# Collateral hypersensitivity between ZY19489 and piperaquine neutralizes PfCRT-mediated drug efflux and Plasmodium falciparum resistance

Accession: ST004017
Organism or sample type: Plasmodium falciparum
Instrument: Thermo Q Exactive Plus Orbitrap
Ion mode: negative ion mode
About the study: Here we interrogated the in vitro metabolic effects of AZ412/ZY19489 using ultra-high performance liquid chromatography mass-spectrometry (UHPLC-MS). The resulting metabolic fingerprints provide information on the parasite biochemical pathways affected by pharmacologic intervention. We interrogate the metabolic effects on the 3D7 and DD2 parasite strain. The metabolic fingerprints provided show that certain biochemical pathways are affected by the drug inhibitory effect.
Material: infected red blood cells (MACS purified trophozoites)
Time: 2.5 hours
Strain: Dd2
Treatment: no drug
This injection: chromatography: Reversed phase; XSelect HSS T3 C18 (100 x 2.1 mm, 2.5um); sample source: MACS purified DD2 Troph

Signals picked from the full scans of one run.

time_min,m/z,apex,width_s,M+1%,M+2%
3.38,87.045,4.0e6,3,-,-
3.42,87.045,4.1e6,8,-,-
3.49,146.046,3.7e6,3,-,-
3.55,146.046,2.8e7,4,-,-
3.57,87.045,3.9e6,10,-,-
3.61,147.049,2.1e6,3,15,1
3.64,146.046,4.2e7,6,0,1
3.64,147.049,2.3e6,7,2,1
3.65,128.035,7.9e5,11,6,-
3.66,87.045,3.4e6,4,-,-
3.68,315.081,9.3e5,14,11,2
3.80,87.045,3.8e6,3,-,-
3.83,121.029,7.6e5,316,-,-
3.88,87.045,4.1e6,8,-,-
3.94,87.045,3.6e6,4,-,-
4.01,132.030,1.6e6,3,-,-
4.01,229.083,1.2e6,10,11,1
4.04,132.030,4.0e6,2,-,-
4.07,243.098,9.1e5,9,12,-
4.08,87.045,3.8e6,8,-,-
4.09,132.030,1.0e7,6,-,-
4.15,137.041,7.0e5,11,-,-
4.16,132.030,1.2e7,4,0,1
4.30,87.045,3.5e6,5,-,-
4.36,87.045,3.7e6,5,-,-
4.40,87.045,3.8e6,4,-,-
4.46,87.045,3.7e6,3,-,-
4.51,87.045,3.8e6,8,-,-
4.67,87.045,3.7e6,9,-,-
4.71,87.045,3.5e6,3,-,-
4.83,87.045,3.7e6,10,-,-
5.01,87.045,3.5e6,2,-,-
5.52,195.051,1.8e6,6,7,1
5.53,425.081,9.1e5,6,12,8
6.07,87.045,3.4e6,9,-,-
6.14,87.045,3.1e6,4,5,-
6.15,121.029,7.0e5,109,-,-
6.24,87.045,3.3e6,3,-,-
6.28,87.045,3.1e6,8,-,-
6.37,164.072,1.3e6,3,-,-
6.43,164.072,3.8e6,3,10,-
6.46,87.045,2.8e6,3,-,-
6.54,87.045,2.9e6,6,-,-
6.54,141.017,9.8e5,143,-,-
6.57,87.045,3.1e6,9,-,-
6.69,141.017,1.2e6,13,-,-
6.76,87.045,2.2e6,3,-,-
6.93,141.017,1.4e6,4,-,-
7.08,445.053,3.1e6,7,13,2
7.16,141.017,1.6e6,7,-,-
7.19,96.970,7.0e6,2,-,-
7.20,96.970,9.7e6,3,-,-
7.23,96.970,2.5e7,2,-,-
7.24,196.895,1.4e6,9,-,-
7.25,116.929,1.1e6,18,-,-
7.27,96.970,4.3e7,2,-,-
7.28,96.970,6.7e7,4,-,-
7.29,140.977,9.1e5,8,-,-
7.30,96.970,7.8e7,2,0,1
7.31,196.950,1.3e6,4,-,-
7.32,292.923,4.3e7,10,-,-
7.32,294.927,1.0e6,11,-,-
7.32,159.103,7.1e5,6,-,-
7.33,96.970,9.5e7,3,0,1
7.35,194.946,8.1e7,10,0,2
7.35,176.936,2.0e7,11,0,1
7.35,390.900,1.2e7,11,-,-
7.35,488.877,4.0e6,11,1,-
7.35,586.854,1.8e6,10,1,4
7.36,96.970,7.9e7,3,-,-
7.36,140.977,1.1e6,5,-,-
7.40,140.977,8.7e5,6,-,-
7.41,96.970,6.8e7,6,-,-
7.42,87.045,1.8e6,3,-,-
7.45,172.098,1.1e6,5,8,-
7.50,87.045,2.4e6,16,-,-
7.52,87.045,2.3e6,3,-,-
7.52,357.000,1.0e6,6,6,3
7.53,259.022,3.8e6,5,7,-
7.53,226.145,6.9e5,254,-,-
7.55,153.016,7.6e5,10,-,-
7.57,141.017,1.4e6,10,5,-
7.57,89.024,1.4e6,8,4,-
7.66,132.946,1.7e6,6,-,-
7.66,134.895,1.7e6,9,-,-
7.66,177.040,8.0e5,6,8,-
7.70,289.033,1.5e6,6,8,2
7.72,146.046,1.4e6,4,5,-
7.72,132.946,1.3e6,15,-,-
7.78,200.098,2.6e6,17,9,68
7.79,256.161,1.5e6,7,-,-
7.79,87.045,1.4e6,4,-,-
7.84,256.161,1.7e6,4,13,69
7.84,87.045,1.4e6,3,-,-
7.87,89.024,2.2e7,2,-,-
7.88,87.045,2.1e6,6,-,-
7.89,89.024,3.5e7,2,0,1
7.89,137.023,7.8e5,2,16,-
7.91,89.024,4.0e7,4,0,1
7.91,137.023,4.3e6,4,3,-
7.91,197.808,2.2e6,5,2,46
7.91,195.811,1.7e6,6,3,-
7.91,90.028,1.3e6,5,-,-
7.91,136.026,1.1e6,4,3,11
7.92,187.042,3.6e6,4,6,1
7.92,115.021,1.6e6,4,3,-
7.92,186.046,8.9e5,4,-,-
7.94,135.027,2.1e6,5,3,-
7.95,89.024,2.0e7,4,-,-
7.95,171.006,2.6e6,11,3,1
7.95,87.045,2.2e6,7,-,-
7.97,128.035,2.1e6,3,-,-
8.01,128.035,3.9e6,4,6,1
8.01,87.045,2.3e6,2,-,-
8.01,144.030,8.2e5,5,6,-
8.07,87.045,2.3e6,4,-,-
8.10,87.045,2.2e6,4,-,-
8.11,89.024,4.8e6,23,-,-
8.11,141.017,1.8e6,11,-,-
8.12,96.970,1.1e6,28,-,-
8.17,87.045,2.3e6,8,-,-
8.17,153.016,8.7e5,78,-,-
8.25,87.045,2.6e6,3,-,-
8.29,87.045,2.4e6,4,-,-
8.43,87.045,2.6e6,8,-,-
8.44,141.017,2.7e6,3,-,-
8.46,141.017,2.7e6,2,-,-
8.46,87.045,2.7e6,6,-,-
8.55,89.024,2.5e6,8,-,-
8.60,141.017,2.4e6,3,-,-
8.62,141.017,2.8e6,12,-,-
8.62,155.071,1.1e6,100,-,-
8.64,203.083,1.3e6,6,12,-
8.71,306.077,6.9e6,7,11,4
8.72,87.045,2.8e6,3,-,-
8.72,89.024,2.4e6,9,-,-
8.77,141.017,2.8e6,2,-,-
8.77,89.024,2.0e6,3,-,-
8.81,87.045,2.8e6,3,-,-
8.83,141.017,3.1e6,5,-,-
8.88,141.017,3.2e6,30,-,-
8.88,89.024,2.1e6,6,-,-
8.88,121.030,7.5e5,100,-,-
9.02,87.045,3.0e6,14,-,-
9.02,89.024,1.8e6,6,-,-
9.06,87.045,3.0e6,2,-,-
9.18,87.045,3.1e6,5,-,-
9.18,159.103,1.3e6,99,-,-
9.18,157.087,7.5e5,116,-,-
9.24,87.045,3.1e6,5,-,-
9.24,89.024,1.6e6,8,-,-
9.32,89.024,1.3e6,8,-,-
9.37,146.966,1.2e6,7,-,-
9.38,326.193,1.0e6,10,13,-
9.39,87.045,3.2e6,3,-,-
9.47,218.140,8.0e5,95,-,-
9.48,87.045,3.3e6,5,-,-
9.50,141.017,3.0e6,12,-,-
9.50,89.024,1.3e6,3,-,-
9.50,103.040,7.6e5,95,-,-
9.63,141.017,1.4e6,7,-,-
9.76,141.017,1.2e6,3,-,-
9.88,141.017,1.3e6,5,-,-
9.95,141.017,1.1e6,5,-,-
10.03,662.103,7.3e6,8,26,5
10.19,141.017,1.3e6,7,-,-
10.39,141.017,1.4e6,11,-,-
10.61,141.017,1.3e6,9,-,-
10.65,214.182,8.4e5,22,-,-
10.68,159.103,8.2e5,68,-,-
10.69,141.017,1.5e6,11,-,-
10.90,214.182,9.1e5,15,-,-
10.95,214.182,1.0e6,5,-,-
11.01,141.017,1.6e6,13,-,-
11.03,159.103,8.5e5,26,-,-
11.04,214.182,1.0e6,7,-,-
11.15,214.182,9.3e5,3,-,-
11.23,323.029,1.5e6,7,10,2
11.31,141.017,1.6e6,5,-,-
11.36,141.017,1.7e6,3,-,-
11.39,141.017,1.7e6,2,-,-
11.42,141.017,1.6e6,3,-,-
11.46,233.103,9.4e5,15,-,-
11.46,214.182,7.3e5,5,-,-
11.50,347.040,4.2e6,6,11,2
11.50,362.051,1.2e6,6,11,1
11.55,233.103,1.1e6,5,-,-
11.57,214.182,8.4e5,7,-,-
11.62,141.017,1.7e6,10,-,-
11.62,159.103,9.1e5,4,-,-
11.62,155.072,7.6e5,15,-,-
11.63,233.103,1.4e6,18,-,-
11.66,159.103,8.4e5,3,-,-
11.73,141.017,1.7e6,5,-,-
11.73,159.103,8.7e5,4,-,-
11.80,218.140,9.1e5,69,-,-
11.86,317.058,3.6e6,6,9,5
11.89,141.017,1.5e6,4,-,-
11.90,214.182,8.0e5,13,-,-
11.98,261.038,8.1e5,5,7,-
11.99,141.017,1.7e6,4,-,-
12.02,346.056,1.6e6,6,10,1
12.04,141.017,1.5e6,3,-,-
12.06,159.103,9.2e5,11,-,-
12.06,155.072,8.5e5,27,-,-
12.14,233.103,2.1e6,20,-,-
12.21,233.103,2.1e6,18,11,-
12.26,141.017,1.7e6,10,-,-
12.27,117.019,6.7e6,4,5,1
12.29,117.019,6.1e6,5,5,-
12.32,217.003,1.0e6,4,-,-
12.34,141.017,2.2e6,6,-,-
12.35,173.082,8.4e5,29,9,-
12.36,217.003,1.2e6,4,7,1
12.42,141.017,1.9e6,10,-,-
12.42,217.003,1.2e6,4,-,-
12.54,218.140,1.1e6,23,-,-
12.54,233.103,9.9e5,12,-,-
12.59,372.142,1.5e6,7,17,2
12.63,172.098,1.1e6,48,-,-
12.63,218.140,1.0e6,10,12,-
12.63,159.103,8.9e5,16,-,-
12.63,141.056,8.0e5,43,8,-
12.68,332.147,1.4e6,6,14,1
12.68,217.003,6.9e5,3,-,-
12.72,159.103,8.6e5,4,-,-
12.76,141.017,1.9e6,12,-,-
12.76,172.098,1.2e6,36,8,-
12.76,218.140,1.0e6,8,-,-
12.76,159.103,9.8e5,8,-,-
12.76,217.003,7.1e5,9,-,-
12.77,233.103,9.1e5,8,-,-
12.77,155.072,8.6e5,3,-,-
12.77,214.182,7.1e5,40,-,-
12.95,218.140,8.9e5,23,-,-
13.03,138.056,1.0e6,5,8,-
13.10,214.182,7.9e5,16,-,-
13.13,191.093,2.6e6,11,-,-
13.13,247.057,1.1e6,6,9,1
13.17,191.093,2.6e6,6,9,-
13.24,141.017,1.7e6,8,-,-
13.24,233.103,1.0e6,25,-,-
13.24,159.103,9.6e5,48,-,-
13.24,155.072,9.2e5,52,-,-
13.24,214.182,8.9e5,7,-,-
13.28,363.035,9.4e5,6,11,2
13.29,133.014,1.4e6,4,-,-
13.31,214.182,9.0e5,4,-,-
13.33,133.014,7.1e6,2,-,-
13.35,247.025,9.8e5,4,4,2
13.35,246.028,7.2e5,4,5,6
13.38,133.014,1.7e7,6,0,1
13.38,115.004,9.8e5,6,5,-
13.38,134.018,7.8e5,6,-,-
13.44,147.030,1.7e6,6,5,1
13.47,611.146,1.7e7,7,26,7
13.49,305.069,1.9e6,7,22,-
13.57,233.103,7.8e5,34,-,-
13.60,261.073,1.5e6,4,10,1
13.61,141.017,1.6e6,6,-,-
13.61,218.140,8.1e5,9,-,-
13.67,218.140,9.5e5,8,-,-
13.67,157.087,7.1e5,131,-,-
13.68,528.268,1.5e6,6,25,4
13.70,191.093,2.0e6,4,-,-
13.71,145.014,1.3e6,2,-,-
13.72,129.020,1.3e6,7,7,-
13.76,145.014,5.9e6,5,5,1
13.77,191.093,5.9e6,4,-,-
13.77,174.957,9.6e5,10,-,-
13.81,191.093,5.8e6,4,9,-
13.82,174.957,1.2e6,3,-,-
13.83,218.140,9.5e5,11,-,-
13.84,217.003,6.9e5,12,7,-
13.87,174.957,1.5e6,3,-,-
13.87,173.082,9.4e5,8,9,-
13.87,145.051,7.3e5,7,7,7
13.92,174.957,1.8e6,3,-,-
13.94,565.048,5.8e6,6,18,4
13.94,604.071,7.8e5,6,17,-
13.95,174.957,2.8e6,2,-,-
13.96,606.075,4.4e6,6,19,5
13.96,275.018,8.7e5,7,7,3
14.02,156.946,5.7e6,2,-,-
14.03,184.986,2.1e6,2,-,-
14.05,174.957,7.9e7,3,1,-
14.05,210.982,1.3e6,2,4,44
14.06,200.953,1.3e6,3,-,-
14.07,338.989,1.9e6,10,7,3
14.07,143.071,1.2e6,40,8,-
14.07,514.953,1.2e6,8,8,4
14.07,138.971,8.6e5,3,-,-
14.08,350.921,4.4e7,9,2,2
14.08,184.986,1.7e7,3,3,1
14.08,176.961,1.2e6,10,-,-
14.09,526.885,1.9e7,8,4,3
14.09,156.946,1.2e7,8,1,1
14.09,360.950,6.5e6,6,5,3
14.09,702.849,4.6e6,7,6,4
14.09,370.979,2.8e6,5,7,3
14.09,358.907,1.8e6,6,2,3
14.09,200.953,1.3e6,6,-,-
14.09,536.914,1.1e6,6,6,4
14.10,550.843,8.7e5,6,3,-
14.10,878.814,7.2e5,6,12,6
14.12,184.986,1.7e7,3,-,-
14.12,374.879,1.9e6,8,2,-
14.12,174.953,8.9e5,7,-,-
14.13,191.020,1.2e6,3,-,-
14.13,274.981,1.0e6,5,7,-
14.16,156.946,7.4e6,6,-,-
14.19,214.181,1.2e6,7,-,-
14.19,742.069,7.5e5,6,21,7
14.22,246.062,8.6e5,6,10,-
14.23,201.077,1.5e6,2,-,-
14.24,191.020,2.6e6,9,7,2
14.24,402.995,1.0e6,5,11,-
14.24,320.979,7.0e5,5,6,-
14.25,214.181,1.4e6,6,13,-
14.25,157.087,1.2e6,37,-,-
14.26,156.946,4.4e6,5,-,-
14.26,194.927,1.2e6,2,-,-
14.29,272.924,6.8e6,3,-,-
14.29,194.927,5.7e6,2,-,-
14.31,155.072,4.0e6,5,-,-
14.31,173.082,1.5e6,4,-,-
14.32,194.927,1.0e7,5,0,10
14.32,272.924,7.8e6,2,1,5
14.32,448.889,1.8e6,6,3,4
14.34,155.072,8.3e6,3,-,-
14.34,173.082,1.4e6,8,-,-
14.34,115.040,1.2e6,8,6,-
14.34,246.062,8.6e5,2,-,-
14.35,156.946,3.1e6,7,-,-
14.39,246.062,2.1e6,5,10,1
14.41,166.975,9.9e5,2,-,-
14.42,298.070,1.8e6,6,10,1
14.42,156.075,1.2e6,12,3,-
14.42,191.093,1.1e6,22,-,-
14.43,264.943,1.8e6,5,4,4
14.44,166.975,3.1e6,2,4,-
14.45,155.072,1.4e7,7,-,-
14.45,111.082,3.1e6,11,8,-
14.45,131.071,1.0e6,7,7,-
14.46,342.940,8.9e5,6,5,-
14.48,155.072,1.2e7,4,-,-
14.48,173.082,1.6e6,2,-,-
14.49,165.019,2.6e6,4,9,-
14.50,175.097,1.6e6,2,-,-
14.52,173.082,2.4e6,5,9,-
14.52,171.067,7.4e5,7,9,-
14.53,276.989,1.0e6,2,-,-
14.56,155.072,7.6e6,8,-,-
14.57,426.023,5.5e6,5,11,2
14.57,175.097,5.1e6,6,9,1
14.57,276.989,2.0e6,4,6,2
14.57,601.987,9.1e5,6,10,4
14.59,145.087,2.9e6,3,-,-
14.63,143.035,1.7e6,2,-,-
14.64,145.087,5.3e6,7,8,1
14.67,155.071,7.5e6,8,-,-
14.70,143.035,1.9e7,5,0,1
14.70,144.038,1.3e6,7,3,-
14.71,143.035,1.8e7,5,0,1
14.79,157.087,8.4e5,6,-,-
14.80,305.045,7.4e5,5,11,5
14.81,268.119,1.8e6,6,14,-
14.81,211.098,7.2e5,7,12,-
14.83,422.088,1.1e6,6,14,4
14.87,155.072,4.5e6,2,-,-
14.88,141.017,1.2e6,69,-,-
14.88,218.140,8.7e5,12,-,-
14.88,232.156,7.1e5,10,13,-
14.91,198.077,1.2e6,3,10,-
14.91,173.082,8.8e5,2,-,-
14.94,156.946,1.0e6,10,-,-
14.95,357.156,3.1e6,6,19,2
14.95,297.135,1.8e6,5,16,-
15.06,121.030,7.7e5,9,-,-
15.07,218.140,8.4e5,28,-,-
15.09,159.103,2.6e6,4,-,-
15.09,157.087,1.4e6,14,-,-
15.11,357.156,4.6e6,6,19,2
15.11,305.045,2.4e6,5,11,5
15.12,159.103,9.2e6,2,-,-
15.12,157.087,3.8e6,2,-,-
15.12,297.135,2.4e6,6,16,-
15.15,174.957,7.4e6,2,-,-
15.16,203.110,1.2e6,3,-,-
15.19,159.103,3.8e7,3,9,1
15.20,157.087,1.5e7,4,0,1
15.20,327.199,9.1e5,5,17,-
15.20,273.113,7.4e5,7,9,21
15.20,205.105,7.0e5,8,8,11
15.22,155.072,8.3e6,4,8,1
15.23,157.087,1.6e7,3,0,1
15.23,158.090,1.4e6,9,5,-
15.24,174.957,7.4e6,9,-,-
15.25,156.103,1.3e6,9,-,-
15.26,165.019,1.8e6,2,-,-
